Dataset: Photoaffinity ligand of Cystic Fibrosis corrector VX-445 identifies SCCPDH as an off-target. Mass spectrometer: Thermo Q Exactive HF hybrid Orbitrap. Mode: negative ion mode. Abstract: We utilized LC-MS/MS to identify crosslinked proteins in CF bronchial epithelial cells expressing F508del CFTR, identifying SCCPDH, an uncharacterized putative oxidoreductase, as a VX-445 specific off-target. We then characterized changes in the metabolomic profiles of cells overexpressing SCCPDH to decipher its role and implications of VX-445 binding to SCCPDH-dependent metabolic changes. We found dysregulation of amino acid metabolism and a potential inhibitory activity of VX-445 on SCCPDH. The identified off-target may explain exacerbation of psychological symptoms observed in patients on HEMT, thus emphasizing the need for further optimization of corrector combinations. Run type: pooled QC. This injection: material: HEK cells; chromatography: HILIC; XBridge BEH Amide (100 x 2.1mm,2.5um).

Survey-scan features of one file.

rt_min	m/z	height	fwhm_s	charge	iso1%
1.89	141.867	4.8e4	2	-	-
1.89	173.045	4.4e4	5	-	-
1.89	308.089	2.4e4	7	-	-
1.89	197.808	6.8e4	3	-	-
1.89	199.805	2.9e4	2	-	-
1.91	106.041	1.5e5	3	-	-
1.92	201.996	5.8e4	5	-	-
1.92	537.019	3.0e4	32	-	-
1.92	438.026	2.9e4	11	-	-
1.94	99.009	1.8e5	4	-	-
1.94	171.066	1.6e5	5	-	-
1.94	158.082	1.3e5	5	-	-
1.94	233.934	8.2e4	6	-	-
1.94	298.930	6.2e4	8	-	-
1.94	216.944	6.1e4	6	-	-
1.94	127.076	4.7e4	6	-	-
1.94	252.994	2.8e4	15	-	-
1.94	296.930	2.8e4	9	-	-
1.94	224.827	2.4e4	13	-	-
1.94	396.993	2.4e4	44	-	-
1.96	236.093	9.7e4	9	1	17
1.96	178.050	8.1e4	6	-	-
1.96	197.906	4.1e4	11	-	-
1.96	411.009	3.5e4	32	-	-
1.96	447.009	3.1e4	38	-	-
1.96	295.922	3.0e4	7	-	-
1.96	469.012	2.8e4	37	-	-
1.96	545.025	2.8e4	9	-	-
1.96	300.926	2.6e4	8	-	-
1.96	501.037	2.5e4	7	-	-
1.96	563.016	2.4e4	33	-	-
1.96	299.088	2.4e4	7	-	-
1.97	89.024	1.4e5	109	-	-
1.97	247.899	4.3e4	10	-	-
1.97	186.905	3.2e4	11	-	-
1.97	185.006	2.7e4	7	-	-
1.97	347.902	2.5e4	7	-	-
1.97	491.035	2.5e4	9	-	-
1.97	203.092	2.5e4	8	-	-
1.97	207.918	2.4e4	13	-	-
1.98	244.897	1.7e5	10	-	-
1.98	165.019	9.0e4	4	-	-
1.98	161.913	8.9e4	9	-	-
1.98	159.886	6.5e4	10	-	-
1.98	149.912	5.1e4	10	-	-
1.98	418.997	3.7e4	70	-	-
1.98	316.921	3.7e4	11	-	-
1.98	134.894	3.5e4	10	-	-
1.98	452.999	2.9e4	47	-	-
1.98	249.849	2.7e4	9	-	-
1.98	569.025	2.6e4	14	-	-
1.99	93.046	1.6e5	9	-	-
1.99	249.892	9.5e4	9	-	-
1.99	497.168	6.2e4	23	1	29
1.99	161.884	4.3e4	9	-	-
1.99	115.920	3.8e4	12	-	-
2.00	248.922	1.1e5	12	-	-
2.00	193.910	4.5e4	11	-	-
2.00	535.022	2.4e4	15	-	-
2.01	213.916	6.3e4	11	-	-
2.01	590.381	5.4e4	10	1	40
2.01	231.943	5.2e4	11	-	-
2.01	209.949	2.8e4	9	-	-
2.01	124.983	2.8e4	8	-	-
2.02	242.900	9.1e4	10	-	-
2.02	265.912	3.5e4	9	-	-
2.02	336.879	3.1e4	6	-	-
2.03	157.050	2.4e4	6	-	-
2.05	243.914	3.5e4	3	-	-
2.05	224.908	2.8e4	8	-	-
2.06	216.877	1.8e5	14	-	-
2.06	310.967	3.2e4	8	-	-
2.06	181.050	1.3e5	8	-	-
2.06	106.041	8.1e4	2	-	-
2.06	170.883	3.6e4	14	-	-
2.07	124.890	3.4e4	7	-	-
2.08	168.886	1.1e5	14	-	-
2.08	122.893	1.1e5	14	-	-
2.08	212.884	4.0e4	14	-	-
2.08	186.897	2.8e4	14	-	-
2.10	333.091	3.8e4	16	-	-
2.11	132.867	2.0e5	28	-	-
2.11	136.862	6.0e4	26	-	-
2.11	189.858	6.0e4	5	-	-
2.11	398.014	4.2e4	3	-	-
2.11	141.867	3.8e4	5	-	-
2.11	187.861	8.2e4	6	-	-
2.12	195.810	4.6e4	5	-	-
2.12	134.864	1.3e5	28	-	-
2.12	197.807	5.7e4	4	-	-
2.12	400.014	5.1e4	3	-	-
2.12	282.103	6.1e4	4	1	19
2.13	246.095	2.4e4	4	-	-
2.13	188.092	1.6e5	7	1	11
2.13	370.995	4.1e4	7	-	-
2.13	199.805	2.8e4	4	-	-
2.13	103.040	1.5e5	8	-	-
2.13	303.081	7.4e4	4	-	-
2.13	160.935	4.7e4	19	-	-
2.13	146.082	4.4e4	6	-	-
2.13	88.040	4.3e4	5	-	-
2.13	332.097	4.2e4	5	-	-
2.13	307.095	4.2e4	3	-	-
2.13	353.102	3.1e4	3	-	-
2.14	437.214	1.4e5	4	1	22
2.14	106.040	8.9e4	1	-	-
2.14	80.965	3.9e4	8	-	-
2.14	459.196	3.4e4	2	-	-
2.14	152.116	3.4e4	5	-	-
2.15	243.103	8.0e4	5	1	13
2.15	286.091	5.9e4	6	-	-
2.15	445.200	4.1e4	4	-	-
2.15	322.077	3.8e4	6	-	-
2.15	226.089	3.1e4	5	-	-
2.16	104.020	1.9e5	4	-	-
2.16	288.107	9.6e4	5	-	-
2.16	332.114	7.0e4	4	1	20
2.16	287.111	6.0e4	5	-	-
2.16	331.117	5.2e4	6	-	-
2.16	217.050	4.9e4	6	-	-
2.16	129.036	4.2e4	5	-	-
2.18	87.009	5.4e4	6	-	-
2.20	300.904	3.5e4	8	-	-
2.20	216.054	3.4e4	8	-	-
2.20	318.028	2.4e4	12	-	-
2.21	103.024	3.4e4	13	-	-
2.21	302.901	2.6e4	10	-	-
2.23	131.013	2.0e5	13	-	-
2.23	176.038	1.6e5	10	-	-
2.23	202.019	1.5e5	10	-	-
2.23	203.015	1.4e5	10	-	-
2.23	218.031	1.2e5	10	-	-
2.23	89.005	1.1e5	9	-	-
2.23	219.027	9.7e4	9	-	-
2.23	157.015	8.9e4	13	-	-
2.23	177.019	6.2e4	11	-	-
2.23	217.034	6.0e4	10	-	-
2.23	263.034	6.0e4	9	-	-
2.23	246.026	5.7e4	10	-	-
2.23	261.042	5.6e4	9	-	-
2.23	176.022	4.6e4	12	-	-
2.23	175.020	4.5e4	10	-	-
2.23	220.029	4.5e4	8	-	-
2.23	98.061	2.8e4	8	-	-
2.25	130.016	1.6e5	13	1	10
2.25	232.012	1.1e5	9	-	-
2.25	262.038	8.5e4	9	-	-
2.25	151.022	7.9e4	12	-	-
2.25	166.050	7.7e4	21	-	-
2.25	221.026	5.5e4	10	-	-
2.25	174.024	4.9e4	10	-	-
2.25	247.022	4.2e4	10	-	-
2.25	306.045	3.2e4	9	-	-
2.25	245.030	3.0e4	10	-	-
2.25	277.016	2.9e4	9	-	-
2.27	201.022	5.7e4	10	-	-
2.27	274.040	3.5e4	6	-	-
2.27	231.016	3.1e4	9	-	-
2.27	274.021	2.7e4	9	-	-
2.28	573.391	2.0e5	25	1	33
2.28	526.166	1.8e5	9	1	32
2.28	233.009	1.5e5	9	-	-
2.28	106.041	1.3e5	3	-	-
2.28	73.029	4.9e4	8	-	-
2.28	116.999	3.7e4	13	-	-
2.28	150.026	3.4e4	12	-	-
2.28	157.050	2.7e4	7	-	-
2.28	164.983	2.6e4	13	-	-
2.29	231.029	1.5e5	9	-	-
2.29	135.010	1.3e5	16	-	-
2.29	230.033	1.1e5	9	-	-
2.29	247.028	9.0e4	10	-	-
2.29	116.035	7.9e4	6	-	-
2.29	129.020	4.1e4	13	-	-
2.29	275.037	3.7e4	7	-	-
2.29	207.018	3.1e4	12	-	-
2.29	88.009	2.9e4	14	-	-
2.30	276.019	2.8e4	9	-	-
2.30	229.037	2.5e4	9	-	-
2.30	208.991	2.4e4	13	-	-
2.30	93.046	2.4e4	7	-	-
2.30	98.025	2.4e4	6	-	-
2.31	133.991	1.4e5	4	-	-
2.31	220.064	3.3e4	7	-	-
2.31	137.035	3.2e4	9	-	-
2.31	132.012	2.8e4	16	-	-
2.32	145.050	9.6e4	16	-	-
2.32	124.121	6.7e4	5	-	-
2.32	258.065	3.0e4	6	-	-
2.32	116.043	2.6e4	13	-	-
2.33	259.061	3.7e4	7	-	-
2.35	171.046	4.2e4	7	-	-
2.35	540.331	2.8e4	25	-	-
2.37	133.009	3.6e4	16	-	-
2.37	138.987	2.5e4	16	-	-
2.37	179.014	5.6e4	16	-	-
2.38	178.018	4.2e4	15	-	-
2.38	106.040	1.5e5	1	-	-
2.38	203.055	3.5e4	14	-	-
2.39	160.841	6.2e4	17	-	-
